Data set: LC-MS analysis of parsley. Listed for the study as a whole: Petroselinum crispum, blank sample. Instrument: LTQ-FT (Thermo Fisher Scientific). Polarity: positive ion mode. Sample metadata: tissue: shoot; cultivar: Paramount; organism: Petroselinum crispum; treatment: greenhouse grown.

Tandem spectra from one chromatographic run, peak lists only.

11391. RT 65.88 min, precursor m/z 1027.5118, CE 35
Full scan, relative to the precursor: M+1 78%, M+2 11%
(866.322,1000) (737.363,580) (899.369,497) (736.309,205) (865.252,166) (591.276,108) (791.433,67) (898.392,61) (590.355,58) (848.494,54) (779.237,47) (719.568,31) (662.491,27) (557.397,26) (908.395,26) (558.479,25) (634.252,25) (863.392,24) (847.464,24) (1010.387,23) (845.086,20) (661.510,20)

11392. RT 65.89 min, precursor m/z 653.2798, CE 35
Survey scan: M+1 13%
(271.041,1000) (521.259,849) (273.098,821) (272.075,607) (520.317,567) (519.176,364) (634.922,257) (567.073,221) (434.888,110) (635.604,95) (609.143,58) (617.338,57) (595.747,50) (292.284,42) (477.228,39) (379.210,36) (367.169,35) (446.245,33) (439.466,32) (571.899,30) (395.488,28) (429.278,27)

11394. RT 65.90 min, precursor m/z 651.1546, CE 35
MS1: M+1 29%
(271.102,1000) (519.076,601) (565.118,65) (433.141,44) (403.228,25) (475.151,23) (313.007,15) (633.048,15) (501.204,12)

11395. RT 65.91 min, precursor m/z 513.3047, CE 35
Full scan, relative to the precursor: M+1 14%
(351.234,1000) (495.363,602) (477.272,166) (453.222,116) (383.200,110) (423.379,101) (439.097,91) (459.162,91) (496.274,79) (165.155,77) (254.844,77) (311.140,69) (237.178,69) (249.251,66) (452.347,59) (370.981,53) (469.308,49) (439.806,49) (401.472,48) (295.307,42) (349.201,42) (270.155,42)

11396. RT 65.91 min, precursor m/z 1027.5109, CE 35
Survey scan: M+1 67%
(866.426,1000) (737.425,771) (899.358,552) (736.369,295) (865.656,276) (591.389,135) (898.690,125) (590.324,123) (848.254,95) (791.597,49) (1010.742,39) (556.488,35) (953.268,32) (761.267,30) (753.591,29) (944.474,28) (719.258,24) (847.070,24) (908.360,22) (557.723,22) (863.206,21) (992.271,21)

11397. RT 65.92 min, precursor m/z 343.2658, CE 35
(325.259,1000) (240.257,48) (307.192,43) (108.875,14) (269.223,11)

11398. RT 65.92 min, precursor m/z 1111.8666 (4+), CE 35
(1518.503,1000) (704.850,202) (1012.657,95) (1408.614,95) (648.462,89) (1575.394,78) (1363.773,72) (1519.730,57) (696.092,52) (1050.259,50) (639.508,45) (1013.338,44) (691.275,39) (1035.666,28) (640.136,26) (1631.405,24) (1316.631,23) (860.118,23) (859.516,19) (1094.749,16) (539.574,15) (443.443,15)

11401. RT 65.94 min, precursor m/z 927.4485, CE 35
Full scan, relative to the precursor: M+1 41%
(765.336,1000) (676.340,172) (747.321,78) (644.434,61) (891.399,60) (873.327,38) (807.341,30) (909.336,20) (730.509,16) (642.435,15) (855.407,15) (658.231,12) (766.235,12) (533.158,11) (789.575,11)

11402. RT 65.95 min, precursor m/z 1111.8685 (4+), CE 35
(1518.364,1000) (704.933,257) (648.404,212) (1012.812,193) (1478.346,76) (1067.501,69) (526.421,66) (1009.619,64) (1486.475,62) (1149.681,58) (809.933,58) (671.028,57) (1408.405,49) (1574.744,48) (369.388,46) (1522.041,44) (879.310,43) (549.006,43) (1093.333,40) (1049.017,40) (859.312,40) (715.280,39)

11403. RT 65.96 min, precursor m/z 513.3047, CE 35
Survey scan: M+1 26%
(351.351,1000) (495.236,739) (267.102,151) (453.173,140) (477.435,138) (269.182,136) (417.407,104) (367.175,100) (309.231,96) (365.288,96) (421.401,93) (209.155,91) (369.310,82) (439.123,79) (379.141,77) (459.394,70) (435.243,69) (503.658,66) (171.056,66) (383.404,65) (357.130,63) (381.225,58)

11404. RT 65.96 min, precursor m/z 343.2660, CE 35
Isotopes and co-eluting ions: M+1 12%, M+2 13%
(325.191,1000) (307.193,43) (314.329,34) (240.170,31) (213.004,17) (334.312,13) (269.121,13) (247.312,12) (315.329,12) (326.070,11) (297.153,10)

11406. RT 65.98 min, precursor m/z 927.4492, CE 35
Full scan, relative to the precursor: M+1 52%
(765.307,1000) (676.320,167) (747.366,100) (644.407,57) (891.481,39) (873.369,36) (789.285,29) (909.438,28) (730.518,24) (855.555,16) (807.338,16) (686.462,14) (642.476,14)

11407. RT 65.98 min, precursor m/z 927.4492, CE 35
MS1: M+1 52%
(766.217,1000) (677.421,109) (748.539,73) (874.428,57) (892.593,50) (645.421,28) (790.559,27) (676.633,23) (731.517,17) (643.352,17) (856.585,15) (644.745,15) (910.403,14) (808.522,14) (747.192,12) (789.423,11)

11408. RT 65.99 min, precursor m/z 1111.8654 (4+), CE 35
(1518.839,1000) (1518.202,935) (704.956,603) (1012.648,379) (648.344,365) (1363.648,224) (1408.600,211) (1519.521,207) (696.297,186) (1188.004,179) (1575.197,141) (591.745,104) (1050.408,95) (859.934,83) (860.602,76) (1631.742,75) (930.896,70) (810.063,70) (1223.453,65) (1295.605,63) (765.761,62) (639.971,54)

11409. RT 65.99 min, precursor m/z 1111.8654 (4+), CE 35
(1518.379,1000) (1363.667,365) (1012.715,175) (1486.268,157) (842.605,120) (1408.593,117) (704.817,111) (736.792,107) (1182.397,101) (1075.478,86) (1087.684,82) (1295.873,78) (1519.418,65) (1067.719,64) (648.389,63) (1647.841,52) (675.062,52) (1094.771,49) (696.278,44) (942.511,43) (1520.300,43) (1250.964,41)

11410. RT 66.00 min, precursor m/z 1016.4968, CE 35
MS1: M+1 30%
(854.435,1000) (308.070,405) (725.259,326) (836.330,247) (998.275,238) (707.392,237) (853.808,187) (887.256,149) (818.547,102) (461.327,77) (469.480,66) (529.401,63) (689.229,62) (784.257,61) (869.451,60) (980.178,58) (639.343,52) (941.528,44) (994.060,39) (817.947,38) (484.374,35) (810.422,33)

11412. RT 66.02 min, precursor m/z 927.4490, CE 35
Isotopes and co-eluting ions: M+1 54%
(765.260,1000) (676.350,176) (747.297,83) (644.321,65) (891.473,61) (873.388,48) (909.357,37) (789.356,32) (730.404,26) (855.428,15) (807.453,13) (658.498,12) (642.341,10)

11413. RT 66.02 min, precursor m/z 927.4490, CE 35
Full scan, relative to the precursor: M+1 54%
(766.293,1000) (677.451,165) (765.250,156) (748.384,82) (874.426,66) (645.349,52) (892.411,40) (790.319,30) (676.331,28) (910.381,25) (856.205,24) (808.430,20) (747.632,17) (731.351,16) (643.545,16) (659.489,12) (644.373,11)

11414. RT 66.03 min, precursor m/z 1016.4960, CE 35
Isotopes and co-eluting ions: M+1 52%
(854.319,1000) (308.069,402) (887.267,230) (707.274,229) (836.430,212) (998.396,206) (725.130,198) (529.663,90) (941.375,89) (779.555,78) (461.470,76) (818.466,70) (869.327,67) (768.281,64) (470.104,55) (997.764,51) (689.484,45) (820.056,39) (421.778,32) (401.406,31) (633.366,31) (980.028,27)

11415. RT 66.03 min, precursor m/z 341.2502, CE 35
(323.165,1000) (247.251,62) (305.203,35) (121.053,31) (149.062,30) (134.921,27) (109.048,22) (143.084,18) (147.112,18) (216.995,17) (231.035,16) (299.251,16) (209.061,15) (175.016,14) (161.030,14) (191.084,13) (235.031,12) (157.014,12) (252.931,12) (313.168,12) (107.039,11) (173.057,11)

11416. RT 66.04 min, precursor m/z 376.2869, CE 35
(358.158,1000) (359.174,852) (341.009,818) (303.357,361) (196.794,344) (322.781,323) (344.109,288) (179.094,286) (327.055,262) (335.158,252) (360.727,228) (255.074,222) (312.272,199) (136.963,184) (331.363,174) (155.056,172) (243.288,166) (221.895,156) (275.064,143) (109.012,133) (277.339,129) (245.266,125)

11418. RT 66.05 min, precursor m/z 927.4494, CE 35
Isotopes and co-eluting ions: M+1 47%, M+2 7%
(766.367,1000) (765.490,235) (677.489,152) (748.377,99) (645.498,75) (874.566,67) (892.495,55) (676.508,52) (644.712,31) (790.538,29) (808.326,22) (643.938,19) (747.150,18) (839.310,16) (731.516,16) (909.855,16) (856.543,15) (910.530,14) (747.767,12) (719.401,11) (627.378,11)

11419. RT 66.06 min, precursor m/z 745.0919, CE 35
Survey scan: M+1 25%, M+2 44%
(704.050,1000) (726.579,326) (713.139,289) (715.600,250) (427.432,184) (229.032,180) (735.293,180) (582.330,178) (722.196,174) (293.282,173) (214.023,171) (583.435,163) (682.909,161) (430.991,159) (664.608,139) (542.399,137) (660.710,119) (563.238,116) (349.333,116) (283.305,115) (643.155,106) (610.347,106)

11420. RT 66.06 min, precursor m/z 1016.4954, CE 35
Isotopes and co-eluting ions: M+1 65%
(854.312,1000) (998.298,391) (308.109,360) (836.268,360) (887.310,286) (707.311,274) (725.257,233) (529.442,156) (941.527,144) (689.396,124) (779.342,117) (818.389,103) (307.251,82) (461.403,81) (851.504,75) (470.314,66) (784.142,42) (1002.843,41) (972.514,38) (825.147,36) (980.269,33) (511.407,33)

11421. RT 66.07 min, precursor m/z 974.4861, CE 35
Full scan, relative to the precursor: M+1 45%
(812.384,1000) (665.372,578) (683.388,193) (794.296,132) (845.326,96) (827.094,94) (647.405,60) (776.438,50) (737.471,40) (956.294,35) (899.215,29) (890.493,25) (731.457,23) (827.776,22) (487.308,16) (562.439,11) (290.153,10) (742.355,10)

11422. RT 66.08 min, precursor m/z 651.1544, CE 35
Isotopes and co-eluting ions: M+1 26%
(271.093,1000) (272.168,885) (521.132,822) (273.090,567) (520.054,279) (635.263,234) (519.447,179) (634.382,156) (609.416,123) (566.900,98) (593.401,69) (502.961,63) (425.363,61) (434.308,55) (617.327,52) (585.639,52) (396.441,51) (619.708,46) (536.374,41) (477.130,40) (630.540,40) (506.478,39)

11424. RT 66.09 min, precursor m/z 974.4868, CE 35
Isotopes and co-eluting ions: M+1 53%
(812.282,1000) (665.420,407) (683.260,143) (794.203,73) (827.369,70) (845.337,67) (956.355,63) (647.404,53) (899.489,32) (737.347,27) (776.230,27) (731.169,18) (724.406,16) (854.235,16) (812.953,14) (487.127,12) (590.471,11) (415.461,11) (562.468,11)

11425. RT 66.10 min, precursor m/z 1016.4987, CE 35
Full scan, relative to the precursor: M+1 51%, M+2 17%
(855.448,1000) (999.231,281) (888.238,279) (308.069,229) (837.348,213) (726.312,212) (530.090,131) (707.789,118) (309.258,108) (690.558,106) (942.495,100) (708.589,99) (725.298,93) (854.121,91) (836.176,86) (981.479,82) (462.292,81) (854.736,70) (377.295,64) (530.694,61) (819.470,60) (689.563,59)

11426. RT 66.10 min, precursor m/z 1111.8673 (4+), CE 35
(1518.270,1000) (704.908,423) (1012.482,364) (1518.963,326) (648.359,257) (859.779,230) (1363.805,160) (574.350,141) (1408.861,135) (1087.887,101) (1413.250,88) (860.774,83) (1210.865,80) (695.835,67) (1094.658,65) (1428.910,61) (810.384,59) (535.252,59) (930.367,53) (826.436,52) (1813.324,46) (956.830,44)

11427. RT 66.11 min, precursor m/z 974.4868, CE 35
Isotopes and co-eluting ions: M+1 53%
(813.443,1000) (666.518,457) (684.395,217) (812.582,185) (665.446,159) (795.410,114) (683.340,82) (846.554,74) (828.305,71) (738.111,43) (777.095,42) (957.593,39) (794.233,32) (900.811,29) (647.348,29) (743.408,27) (827.345,25) (845.700,24) (796.323,23) (939.384,23) (487.351,22) (956.788,20)
